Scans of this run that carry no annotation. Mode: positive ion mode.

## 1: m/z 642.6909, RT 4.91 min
87.042[0.18],89.057[0.78],133.082[1.00],177.107[0.34],393.199[0.11],437.222[0.14],481.247[0.18],525.271[0.22],569.296[0.24],613.320[0.18]

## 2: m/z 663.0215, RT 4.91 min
89.058[0.77],133.082[1.00],177.107[0.46],393.197[0.25],437.221[0.31],481.246[0.42],525.271[0.51],569.297[0.55],613.321[0.45],657.345[0.29]

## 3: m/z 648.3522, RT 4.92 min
89.057[0.74],133.082[1.00],177.107[0.38],349.172[0.19],393.197[0.26],437.221[0.30],481.246[0.40],525.272[0.47],569.296[0.48],613.320[0.34]

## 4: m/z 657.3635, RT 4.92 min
87.042[0.18],89.057[0.72],133.082[1.00],177.107[0.38],393.198[0.14],437.221[0.17],481.246[0.23],525.271[0.31],569.295[0.26],613.320[0.24]

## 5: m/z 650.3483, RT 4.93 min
89.057[0.75],133.082[1.00],177.107[0.36],437.223[0.30],481.247[0.37],525.271[0.41],569.298[0.48],613.321[0.32],647.995[0.49],648.331[0.56]

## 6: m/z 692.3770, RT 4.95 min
89.058[0.59],133.083[1.00],177.108[0.40],393.201[0.25],437.226[0.33],481.250[0.43],525.275[0.53],569.300[0.48],613.324[0.43],657.351[0.30]

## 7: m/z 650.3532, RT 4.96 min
89.058[0.83],133.083[1.00],177.108[0.38],481.250[0.32],525.275[0.46],569.298[0.39],613.326[0.28],648.002[0.46],648.335[0.53],648.669[0.33]

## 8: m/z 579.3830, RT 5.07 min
89.059[0.33],133.086[0.35],185.130[0.32],187.147[0.52],199.146[0.46],205.156[0.72],217.156[0.41],405.311[0.55],423.323[0.61],441.331[1.00]

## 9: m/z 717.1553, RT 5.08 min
89.059[0.71],133.084[1.00],177.110[0.45],305.154[0.15],393.205[0.17],437.230[0.26],481.258[0.31],525.282[0.27],569.310[0.23],613.334[0.19]

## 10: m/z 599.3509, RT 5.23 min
89.060[0.03],133.086[0.04],177.112[0.02],230.107[0.01],330.146[0.01],393.207[0.02],482.271[0.02],596.352[0.02],597.336[0.06],599.349[1.00]

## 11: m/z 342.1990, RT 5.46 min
112.992[0.11],119.085[0.11],131.001[1.00],145.100[0.12],149.011[0.91],159.114[0.10],167.021[0.19],185.131[0.11],187.147[0.15],201.161[0.11]

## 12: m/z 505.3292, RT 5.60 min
119.086[0.04],130.085[0.04],159.119[0.04],187.149[0.04],467.331[0.08],485.331[0.24],486.332[0.05],503.274[0.04],503.345[0.29],505.332[1.00]

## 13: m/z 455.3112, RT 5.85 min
123.056[0.05],335.190[0.08],353.198[0.12],453.292[0.05],455.307[1.00]

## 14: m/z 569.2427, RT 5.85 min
397.309[0.08],453.266[0.17],454.266[0.09],455.314[0.13],471.276[1.00],472.279[0.28],487.272[0.06],489.286[0.56],490.287[0.18],569.244[0.28]

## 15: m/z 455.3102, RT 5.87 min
95.085[0.06],145.101[0.06],161.133[0.07],173.135[0.05],187.147[0.06],213.167[0.07],335.188[0.13],351.159[0.05],399.327[0.06],455.310[1.00]

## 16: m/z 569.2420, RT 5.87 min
453.264[0.23],455.315[0.13],456.321[0.09],471.274[1.00],472.279[0.25],489.284[0.56],490.290[0.23],551.233[0.07],567.312[0.10],569.243[0.29]

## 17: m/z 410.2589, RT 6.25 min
133.104[0.16],145.101[0.36],149.133[0.20],215.181[0.23],309.257[1.00],310.262[0.17],337.251[0.20],355.263[0.64],373.276[0.19],392.243[0.19]

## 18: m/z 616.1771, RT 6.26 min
227.105[0.14],477.990[0.05],539.999[0.17],557.160[0.36],558.017[0.06],558.164[0.14],613.346[0.13],614.183[0.07],614.340[0.08],616.174[1.00]

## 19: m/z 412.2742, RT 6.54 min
135.118[0.18],147.117[0.19],149.132[0.16],161.133[0.13],215.179[0.22],247.170[0.20],355.262[0.13],357.279[1.00],358.283[0.28],395.225[0.11]

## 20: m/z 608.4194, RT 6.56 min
357.279[1.00],358.283[0.20],410.257[0.12],411.270[0.10],429.232[0.18],431.246[0.17],447.241[0.45],448.246[0.12],449.256[0.33],450.259[0.09]

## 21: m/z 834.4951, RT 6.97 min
89.060[0.22],133.086[0.17],227.201[0.48],323.273[0.16],341.285[0.09],831.480[0.32],831.984[0.40],832.497[0.15],832.994[0.12],834.494[1.00]

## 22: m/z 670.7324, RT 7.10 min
89.059[0.19],133.087[0.23],177.112[0.11],309.278[0.92],310.280[0.17],481.257[0.12],525.286[0.15],668.725[0.39],669.061[0.29],670.731[1.00]

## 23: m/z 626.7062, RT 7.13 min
89.060[0.08],133.086[0.10],309.279[0.22],541.007[0.09],542.009[0.09],623.031[1.00],624.033[0.82],624.700[0.13],625.033[0.28],626.701[0.32]

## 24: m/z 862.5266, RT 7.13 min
89.060[0.07],133.086[0.20],241.216[0.07],309.279[0.61],310.281[0.15],859.512[0.29],860.017[0.20],860.516[0.15],861.011[0.10],862.521[1.00]

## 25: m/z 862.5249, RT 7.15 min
89.061[0.11],133.086[0.23],241.217[0.13],309.278[0.65],310.282[0.17],859.514[0.30],860.015[0.33],860.515[0.21],861.016[0.09],862.520[1.00]

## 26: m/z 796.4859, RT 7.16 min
89.060[0.13],133.086[0.20],241.215[0.13],309.279[0.77],310.282[0.28],793.467[0.30],793.973[0.32],794.466[0.24],794.967[0.16],796.481[1.00]

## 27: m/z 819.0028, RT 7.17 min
89.061[0.19],133.086[0.27],241.219[0.20],309.280[0.73],310.283[0.31],815.488[0.27],815.987[0.29],816.480[0.41],817.486[0.40],818.996[1.00]

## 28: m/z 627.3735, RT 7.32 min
89.060[0.11],133.085[0.16],255.231[0.24],309.278[0.06],477.997[0.07],542.010[0.08],624.035[1.00],625.036[0.19],625.393[0.14],627.369[0.28]

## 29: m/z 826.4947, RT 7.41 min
133.086[0.12],177.114[0.07],255.233[0.45],256.236[0.17],269.248[0.08],481.264[0.06],823.490[0.12],823.988[0.14],824.473[0.11],826.492[1.00]

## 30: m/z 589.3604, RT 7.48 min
89.060[0.05],133.087[0.13],269.245[0.16],309.279[0.34],310.278[0.07],525.290[0.07],558.010[0.05],586.355[0.06],586.849[0.06],589.357[1.00]

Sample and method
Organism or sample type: Mus musculus
Acquired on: maXis
Preparation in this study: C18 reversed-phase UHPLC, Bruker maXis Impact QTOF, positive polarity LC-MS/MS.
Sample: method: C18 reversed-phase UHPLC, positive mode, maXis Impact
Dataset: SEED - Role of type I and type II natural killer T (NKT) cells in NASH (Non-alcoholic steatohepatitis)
